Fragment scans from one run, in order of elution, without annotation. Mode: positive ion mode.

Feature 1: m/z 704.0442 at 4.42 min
mz = np.array([201.1021,307.8741,477.8899,575.7596,582.0449,602.0121,640.9963,644.0124,645.0267])
intensity = np.array([5,7,5,5,6,15,6,100,8])

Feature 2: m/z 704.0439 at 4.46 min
mz = np.array([294.9657,308.9078,338.1945,351.9621,361.0654,410.7566,433.0518,446.4900,518.0046,521.9901,602.0120,644.0088,645.0124])
intensity = np.array([5,6,5,5,5,7,5,5,6,5,7,100,12])

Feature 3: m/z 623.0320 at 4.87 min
mz = np.array([269.9377,287.9473,289.9438,291.9377,309.9498,329.9606,331.9537,333.9498,349.9626,351.9586,352.9448,353.9560,373.9669,393.9697,395.9634,413.9770,415.9713,455.9875,457.9826,475.9929,477.9890,478.9853,540.0056,541.0085,558.0162,559.0187,623.0320])
intensity = np.array([4,4,6,5,4,3,12,4,3,8,3,4,4,21,4,16,14,20,6,22,37,4,100,11,35,4,91])

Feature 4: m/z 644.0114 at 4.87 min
mz = np.array([103.9925,132.0669,194.0643,230.0560,232.9184,261.9132,271.0013,279.1624,313.9893,327.9970,342.9721,456.0005,463.2149,475.9966,483.8871,516.8635,518.9760,520.0135,540.0060,542.0167,577.9457,582.0162,602.0261,603.0361,604.0150,617.9692,637.9829,644.0154])
intensity = np.array([7,6,8,6,5,7,6,8,5,6,5,7,8,6,6,7,6,8,8,11,6,10,67,9,6,7,7,100])

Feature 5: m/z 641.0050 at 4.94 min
mz = np.array([205.0777,241.1188,242.9686,393.9785,413.0218,435.2191,455.9952,509.0021,549.1323,580.2068,582.0251,584.1663,602.0282,603.0391,604.0086,622.0273,631.0132,637.9796])
intensity = np.array([4,4,4,4,4,5,6,5,5,7,7,4,100,11,5,5,6,4])

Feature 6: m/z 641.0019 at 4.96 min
mz = np.array([110.1085,154.0478,167.0832,250.0183,324.2202,325.0187,339.9188,366.0403,385.0818,393.9651,435.9848,455.9927,458.7977,518.0005,549.9837,564.0837,571.9812,582.0056,601.9365,602.0244,603.0233,640.9937])
intensity = np.array([5,5,5,4,4,5,4,4,4,4,5,4,4,10,5,4,5,8,8,100,14,14])

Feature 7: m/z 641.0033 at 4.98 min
mz = np.array([125.9971,176.0287,270.9784,292.0265,350.9511,365.0022,367.0425,372.9343,385.8781,411.2139,421.1158,424.9225,452.0613,470.9184,477.9838,517.9888,520.0101,538.0033,540.0081,540.9869,558.0099,562.0103,582.0231,602.0239,603.0331,637.9706,641.0068])
intensity = np.array([5,4,4,4,4,5,6,5,5,4,4,5,4,4,6,5,6,4,9,4,5,6,11,100,15,10,16])

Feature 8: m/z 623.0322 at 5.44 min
mz = np.array([125.9917,245.9388,269.9383,287.9461,289.9442,290.9258,291.9359,309.9504,331.9530,333.9495,351.9589,353.9545,373.9644,391.9757,393.9703,395.9677,413.9774,415.9729,455.9862,457.9847,475.9937,477.9885,478.9844,540.0062,541.0088,558.0173,559.0208,623.0317])
intensity = np.array([4,3,4,4,7,4,4,3,12,4,10,4,4,4,24,4,16,14,20,5,25,39,5,100,11,35,4,89])

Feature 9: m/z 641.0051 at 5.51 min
mz = np.array([99.0811,168.0097,234.9779,310.9562,341.1979,361.0528,381.2513,383.3596,433.3955,453.0655,460.9841,480.9978,501.0992,510.8477,540.0075,560.1006,582.0215,602.0223,603.0312,604.0277,623.1917,641.0026])
intensity = np.array([10,8,8,6,6,6,6,6,6,6,8,6,6,6,24,6,12,100,8,6,7,19])

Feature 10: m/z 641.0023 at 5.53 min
mz = np.array([138.0586,173.1084,241.0667,289.1341,300.9819,340.9885,383.0699,414.1958,426.7789,439.1609,448.0592,573.0908,582.0129,602.0214,603.0282,625.0589,631.5167])
intensity = np.array([5,5,5,5,9,5,5,6,5,6,5,6,6,100,19,5,5])

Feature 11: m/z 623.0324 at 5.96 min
mz = np.array([269.9366,287.9472,289.9434,290.9289,291.9378,311.9468,331.9532,333.9506,349.9638,351.9579,352.9433,353.9550,373.9632,393.9693,395.9644,411.9813,413.9757,415.9723,455.9877,457.9814,475.9919,477.9883,478.9868,540.0049,541.0092,558.0164,559.0234,623.0323])
intensity = np.array([4,5,6,5,5,4,14,4,3,9,5,4,4,21,4,3,13,11,20,6,23,38,4,100,14,34,3,89])

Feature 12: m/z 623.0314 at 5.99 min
mz = np.array([269.9367,287.9473,289.9419,290.9292,291.9394,331.9522,333.9494,351.9596,352.9425,353.9523,373.9640,391.9759,393.9690,395.9653,411.9775,413.9770,415.9715,455.9863,457.9828,475.9942,477.9898,478.9867,540.0065,541.0071,558.0172,623.0328])
intensity = np.array([5,4,7,4,6,11,4,8,5,5,5,5,23,4,4,18,15,19,6,24,43,4,100,13,35,98])

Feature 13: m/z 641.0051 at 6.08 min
mz = np.array([173.1137,187.1266,219.0958,279.1621,314.2090,377.1442,458.2773,483.0871,539.9149,582.0178,602.0226,603.0231])
intensity = np.array([20,20,26,20,19,23,22,20,19,23,100,20])

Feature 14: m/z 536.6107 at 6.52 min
mz = np.array([178.0549,228.9834,247.0839,284.3283,536.6088])
intensity = np.array([3,3,3,9,100])

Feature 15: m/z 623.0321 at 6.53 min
mz = np.array([204.9730,269.9400,289.9433,290.9253,309.9531,311.9460,329.9559,331.9527,333.9507,351.9605,353.9563,373.9645,391.9704,393.9697,395.9628,413.9769,415.9721,416.9600,455.9865,457.9819,475.9926,477.9901,478.9870,540.0053,541.0046,558.0159,559.0203,623.0325])
intensity = np.array([4,4,7,5,4,3,4,13,4,9,5,5,4,23,4,16,14,4,19,6,23,41,3,100,12,35,5,90])

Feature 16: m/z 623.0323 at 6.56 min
mz = np.array([269.9369,287.9480,289.9423,290.9282,291.9367,309.9509,329.9574,331.9552,333.9500,351.9583,352.9467,353.9537,373.9645,393.9690,395.9664,413.9763,415.9724,455.9879,457.9830,475.9933,476.9974,477.9887,478.9896,540.0065,541.0081,558.0161,559.0177,623.0322])
intensity = np.array([5,5,7,5,5,3,4,11,4,9,3,4,4,25,4,16,15,23,7,23,4,40,4,100,13,31,4,89])

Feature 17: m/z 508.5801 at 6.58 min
mz = np.array([111.0442,243.1073,250.8744,255.2844,349.1150,454.8279,508.5804])
intensity = np.array([7,5,5,7,6,8,100])

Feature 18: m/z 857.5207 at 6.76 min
mz = np.array([133.1080,135.0792,156.0338,176.1421,185.0752,215.1250,222.0811,226.1222,227.1409,234.0279,239.2371,258.1336,283.0197,284.0269,285.0309,313.1241,357.9170,399.0815,526.7484,575.5042,577.5109,605.2692,632.4479,801.5799,857.5221])
intensity = np.array([8,9,7,6,6,5,8,6,7,6,10,6,100,12,6,6,5,6,7,12,9,8,6,8,11])

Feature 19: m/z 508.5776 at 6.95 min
mz = np.array([145.0975,228.2266,254.2747,256.2549,256.2968,284.3306,332.8074,506.5884,508.5819])
intensity = np.array([2,2,2,3,10,6,2,2,100])

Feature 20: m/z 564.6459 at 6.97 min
mz = np.array([109.1026,147.1116,179.1395,239.2394,243.1030,270.2742,282.2823,284.3258,300.2878,301.1778,312.3235,315.8267,326.8855,353.2038,400.7666,435.2368,564.6401])
intensity = np.array([5,4,3,3,4,3,6,4,3,4,5,5,5,3,3,3,100])

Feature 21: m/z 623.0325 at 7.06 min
mz = np.array([125.9921,247.9319,269.9353,287.9451,289.9438,290.9271,291.9373,329.9568,331.9525,333.9463,351.9596,352.9422,353.9551,393.9698,395.9644,413.9759,415.9717,455.9858,457.9823,475.9927,477.9884,478.9898,540.0053,541.0088,558.0157,559.0172,623.0319])
intensity = np.array([4,4,3,6,8,5,4,4,11,4,8,4,5,24,5,15,13,21,7,24,37,4,100,13,34,4,87])

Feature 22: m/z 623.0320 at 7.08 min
mz = np.array([125.9922,245.9380,269.9360,287.9454,289.9422,290.9294,291.9405,329.9578,331.9533,333.9477,351.9601,353.9546,373.9639,391.9730,393.9720,395.9650,413.9773,415.9725,455.9870,457.9831,475.9922,477.9886,478.9922,540.0064,541.0073,558.0162,559.0191,623.0331])
intensity = np.array([4,3,3,4,9,5,5,4,12,3,8,5,6,4,22,4,15,16,23,6,24,40,6,100,11,37,4,83])

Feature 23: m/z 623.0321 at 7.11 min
mz = np.array([269.9385,287.9486,289.9433,290.9273,291.9373,329.9578,331.9539,351.9596,353.9550,373.9627,391.9744,393.9710,411.9823,413.9749,415.9722,455.9881,457.9821,475.9937,477.9891,478.9870,494.0074,540.0055,541.0082,558.0168,559.0214,623.0335])
intensity = np.array([5,6,8,4,4,4,11,10,5,5,3,24,4,15,14,21,7,24,39,5,3,100,10,35,4,89])

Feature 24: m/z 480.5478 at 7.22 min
mz = np.array([122.0970,127.0412,145.1048,223.0271,225.0424,228.2710,239.0926,285.7910,311.1356,333.0749,351.3556,372.7966,407.7985,480.5515])
intensity = np.array([5,6,5,6,5,10,5,8,5,6,5,5,6,100])

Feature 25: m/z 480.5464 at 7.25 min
mz = np.array([105.0697,153.0551,216.1359,258.1750,416.2443,477.3256,480.5501])
intensity = np.array([5,7,4,4,7,4,100])

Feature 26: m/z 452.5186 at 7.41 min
mz = np.array([159.0524,200.2400,221.1605,240.2380,279.1584,284.3284,300.3261,450.2740,452.5187])
intensity = np.array([7,6,5,6,5,8,7,8,100])

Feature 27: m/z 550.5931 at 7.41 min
mz = np.array([97.1023,109.1046,137.1344,151.0486,240.2702,242.2835,296.3326,298.3187,301.0739,311.9688,313.1625,379.2428,535.6027,548.5723,548.6042,550.5977])
intensity = np.array([7,6,5,6,7,11,8,6,6,9,6,9,8,9,13,100])

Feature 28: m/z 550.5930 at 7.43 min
mz = np.array([164.9204,180.9417,210.1286,244.8767,252.2273,267.2712,268.2849,284.3264,296.3284,314.1358,534.5924,548.5699,550.5949])
intensity = np.array([4,4,4,4,5,5,5,4,15,5,7,5,100])

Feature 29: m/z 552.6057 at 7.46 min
mz = np.array([268.3022,281.0571,284.3282,296.3532,297.3369,300.3319,352.3891,359.2412,403.0864,499.4790,550.2064,550.5930,552.6090])
intensity = np.array([5,5,9,6,9,6,9,6,6,7,6,100,80])

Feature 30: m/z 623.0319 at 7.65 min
mz = np.array([125.9926,274.9293,287.9448,289.9429,290.9287,291.9391,329.9566,331.9541,333.9504,351.9583,352.9448,353.9537,393.9693,395.9637,411.9776,413.9767,415.9713,455.9865,457.9848,475.9932,477.9889,478.9874,540.0060,541.0092,558.0161,559.0203,623.0325])
intensity = np.array([4,4,5,9,4,5,4,10,4,10,5,4,23,5,4,16,15,21,6,27,42,6,100,12,34,5,89])

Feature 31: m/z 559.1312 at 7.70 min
mz = np.array([147.1132,223.0626,224.0640,225.0551,226.0451,227.0400,268.9984,271.0138,285.0110,286.0127,287.0045,299.0625,300.0634,301.0580,301.2130,302.0587,304.0148,305.0140,355.0702,356.0724,357.0658,358.0663,361.0751,374.0786,375.0787,422.4436,475.3741,559.1318])
intensity = np.array([1,5,3,4,2,4,2,1,2,2,3,2,2,5,2,4,1,1,3,4,4,2,1,1,1,1,1,100])

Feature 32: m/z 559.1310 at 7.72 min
mz = np.array([220.1806,223.0636,224.0643,225.0399,226.0449,227.0391,228.0543,269.9738,282.0530,283.0457,285.0109,287.0107,289.0129,299.0614,300.0590,301.0599,302.0634,303.0194,303.0514,305.0176,355.0750,356.0748,357.0647,358.0664,359.0650,360.0707,374.0827,559.1312])
intensity = np.array([1,5,3,5,4,4,2,1,1,1,3,3,1,6,5,6,2,2,1,4,1,2,5,2,1,1,1,100])

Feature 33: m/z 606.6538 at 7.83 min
mz = np.array([95.0890,111.0819,121.1016,128.0690,155.0109,203.1147,267.2672,282.3010,323.3328,334.2251,340.3891,425.3776,497.2620,549.1640,604.6780,606.6558])
intensity = np.array([4,4,3,5,4,5,7,4,6,5,6,4,4,4,7,100])

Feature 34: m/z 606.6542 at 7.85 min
mz = np.array([132.9888,149.1362,267.2883,268.2730,282.3225,298.3118,323.3298,351.2451,400.0794,604.6539,606.6513])
intensity = np.array([6,6,13,8,6,5,10,5,6,7,100])

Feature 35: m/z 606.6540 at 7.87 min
mz = np.array([128.1159,184.9685,229.1288,243.2092,267.2696,268.2724,270.3229,273.1426,284.3223,289.9070,323.3284,389.2557,508.3665,510.7990,563.3652,590.6113,590.6530,606.6551])
intensity = np.array([5,4,4,4,7,4,5,4,7,5,11,5,5,4,4,4,4,100])

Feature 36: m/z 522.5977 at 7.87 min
mz = np.array([133.1034,167.0367,191.0291,199.1409,237.1222,267.2732,268.2493,270.3160,271.3129,296.3315,301.0479,342.0146,382.2957,441.8275,451.0747,520.5689,522.5923])
intensity = np.array([4,4,4,4,4,5,4,10,4,5,4,4,4,3,5,5,100])

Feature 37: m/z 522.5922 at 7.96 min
mz = np.array([186.8886,199.1422,239.2441,268.3028,269.3051,270.2889,270.3199,281.1580,282.3157,285.3177,296.3233,342.2211,351.2437,373.1487,504.5132,520.5853,522.5978])
intensity = np.array([4,4,4,9,7,5,7,5,5,4,10,4,4,4,5,7,100])

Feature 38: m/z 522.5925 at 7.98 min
mz = np.array([185.0763,217.0181,237.1773,239.2177,239.2428,267.2670,268.3002,269.3096,270.3213,296.3329,441.8007,505.3649,520.5833,522.5934])
intensity = np.array([3,3,5,3,6,6,8,6,6,11,3,4,11,100])

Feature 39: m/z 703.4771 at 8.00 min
mz = np.array([109.1044,153.0499,184.0742,185.0797,211.0549,219.1744,223.1260,237.1488,246.2326,267.1238,297.1292,317.2112,319.2199,335.2173,339.2947,346.2114,351.1626,379.1772,391.2382,423.2355,445.2608,446.2631,463.2683,490.2884,527.2908,532.3627,603.5209,615.3915])
intensity = np.array([8,9,100,14,19,8,17,9,7,11,9,10,7,9,7,7,10,8,21,9,8,7,25,8,20,7,8,8])

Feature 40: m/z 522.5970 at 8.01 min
mz = np.array([97.1093,109.0996,123.1173,133.1047,153.0906,210.0636,240.2497,242.2869,268.3008,282.3148,310.3374,385.2781,417.0371,448.4248,463.2918,506.5464,520.5956,522.5938])
intensity = np.array([3,4,4,4,4,3,4,3,11,4,4,4,4,3,5,3,6,100])

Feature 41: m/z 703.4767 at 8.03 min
mz = np.array([110.1050,179.1425,184.0750,207.1046,223.1296,251.1649,263.1254,267.1198,267.1570,281.1930,303.1586,335.2187,339.2868,351.2424,373.2307,389.2262,431.2346,445.2550,446.2685,457.2549,463.2657,487.2632,557.3525,561.4760,597.3675,603.5395,615.3831,703.4798])
intensity = np.array([7,8,100,13,7,10,8,9,8,7,10,9,9,7,11,8,8,13,10,8,15,45,16,7,9,12,16,10])

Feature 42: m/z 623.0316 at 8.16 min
mz = np.array([274.9328,289.9435,290.9300,291.9409,309.9484,311.9474,331.9539,333.9477,351.9603,352.9417,353.9594,373.9646,393.9698,395.9686,413.9764,415.9701,455.9872,457.9810,475.9937,477.9884,478.9910,540.0058,541.0064,558.0156,620.7029,623.0305])
intensity = np.array([3,6,3,4,3,4,10,5,7,4,5,5,21,4,13,14,19,7,16,38,5,100,10,35,9,93])

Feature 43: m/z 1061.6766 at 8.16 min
mz = np.array([333.1983,419.2349,433.2490,485.2730,504.3443,531.3320,549.3372,555.3349,571.3570,588.3545,601.3511,603.3544,629.3641,667.3649,711.4385,729.4508,741.4595,743.4564,813.4793,814.4805,901.5687,902.5761,903.5808,915.5969,973.5813,974.5961,975.5911,1061.6776])
intensity = np.array([31,17,15,16,14,15,14,14,18,15,14,14,27,15,20,15,17,17,32,19,24,22,18,15,85,32,26,100])

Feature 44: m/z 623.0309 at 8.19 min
mz = np.array([269.9368,287.9497,289.9439,290.9284,311.9500,329.9591,331.9534,333.9490,351.9594,353.9551,373.9632,393.9696,413.9752,415.9719,416.9587,455.9868,457.9843,475.9948,477.9901,540.0058,541.0096,558.0159,559.0170,620.7080,623.0324])
intensity = np.array([4,5,5,4,4,4,14,5,9,5,4,24,12,13,4,19,8,21,38,100,11,34,4,11,96])

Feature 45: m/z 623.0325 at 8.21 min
mz = np.array([125.9933,269.9329,287.9478,289.9430,290.9265,331.9549,351.9584,353.9523,373.9621,393.9686,395.9642,413.9759,415.9732,455.9866,457.9810,475.9944,477.9883,478.9932,540.0054,541.0049,558.0167,559.0195,620.7061,623.0316])
intensity = np.array([6,4,4,8,5,12,8,4,4,21,5,14,15,22,6,25,45,6,100,13,34,4,11,95])

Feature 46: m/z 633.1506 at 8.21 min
mz = np.array([167.0568,223.0625,224.0632,225.0574,226.0457,227.0429,285.0078,286.0096,287.0063,288.0082,299.0619,300.0633,301.0558,302.0580,303.0207,305.0140,355.0696,356.0682,357.0675,358.0685,359.0357,360.0290,361.0255,362.0266,371.0999,373.0948,431.0860,633.1503])
intensity = np.array([1,5,3,4,1,2,3,3,3,1,6,3,4,2,1,2,5,5,10,4,1,1,2,1,1,1,1,100])

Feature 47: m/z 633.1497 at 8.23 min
mz = np.array([167.0566,223.0633,224.0639,225.0450,226.0515,227.0398,285.0133,286.0150,287.0053,299.0621,300.0620,301.0573,303.0149,305.0225,329.2404,355.0691,356.0693,357.0683,358.0634,359.0280,359.0582,360.0245,361.0298,362.0248,373.0925,375.0803,431.0880,633.1510])
intensity = np.array([2,6,3,5,2,2,5,2,4,5,3,7,1,3,1,5,6,11,3,3,1,3,2,2,3,1,1,100])

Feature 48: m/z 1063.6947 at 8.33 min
mz = np.array([247.1299,253.0648,333.2051,389.2355,405.2315,419.2030,435.2336,447.2467,459.2563,475.2299,501.2555,503.3430,555.3408,559.3634,613.3504,629.3886,709.4599,715.4325,741.4410,755.4601,785.4686,845.4699,899.5516,903.5976,975.5972,976.6095,1061.6938,1063.6829])
intensity = np.array([13,12,12,13,22,24,17,13,15,12,13,17,17,14,13,13,12,13,18,18,14,12,14,36,12,13,18,100])

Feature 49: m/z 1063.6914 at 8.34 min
mz = np.array([121.0997,265.1410,295.1446,406.2211,461.2430,475.2675,499.3449,541.2992,561.3083,573.3673,585.3309,587.3533,589.3245,590.3401,601.3480,616.3530,683.4327,730.4528,739.4797,813.5663,843.5484,903.6010,904.5981,905.6010,933.5653,975.6109,1061.6852,1063.6976])
intensity = np.array([8,9,8,7,8,7,8,7,9,7,6,7,13,8,9,7,7,7,7,7,11,15,8,7,9,7,9,100])

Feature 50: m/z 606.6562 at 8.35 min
mz = np.array([97.1015,128.1210,135.1180,158.0612,177.1621,189.1385,192.1005,207.0973,245.1597,267.2689,282.3109,296.3276,297.3340,323.3362,324.3367,326.3333,326.3723,338.3378,341.3628,352.3991,359.2211,375.0186,531.5831,588.6541,590.6210,590.6681,604.6609,606.6586])
intensity = np.array([2,2,3,2,2,3,2,2,2,21,2,5,2,13,2,3,4,2,2,5,2,2,3,2,3,2,7,100])

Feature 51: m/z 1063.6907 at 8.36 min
mz = np.array([293.1343,433.2356,445.2454,447.2402,515.2551,587.3521,590.3605,603.3528,613.3303,615.3604,629.3599,631.3380,656.3794,723.4657,743.4683,745.4811,753.4424,755.4650,773.4338,774.4355,813.4781,903.5763,904.5750,933.5411,934.5637,1029.6500,1061.6621,1063.7003])
intensity = np.array([9,11,11,10,10,12,10,11,10,14,13,9,11,10,13,10,12,10,12,13,14,22,16,15,10,11,21,100])

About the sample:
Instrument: maXis
Method: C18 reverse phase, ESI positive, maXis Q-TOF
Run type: blank
Project: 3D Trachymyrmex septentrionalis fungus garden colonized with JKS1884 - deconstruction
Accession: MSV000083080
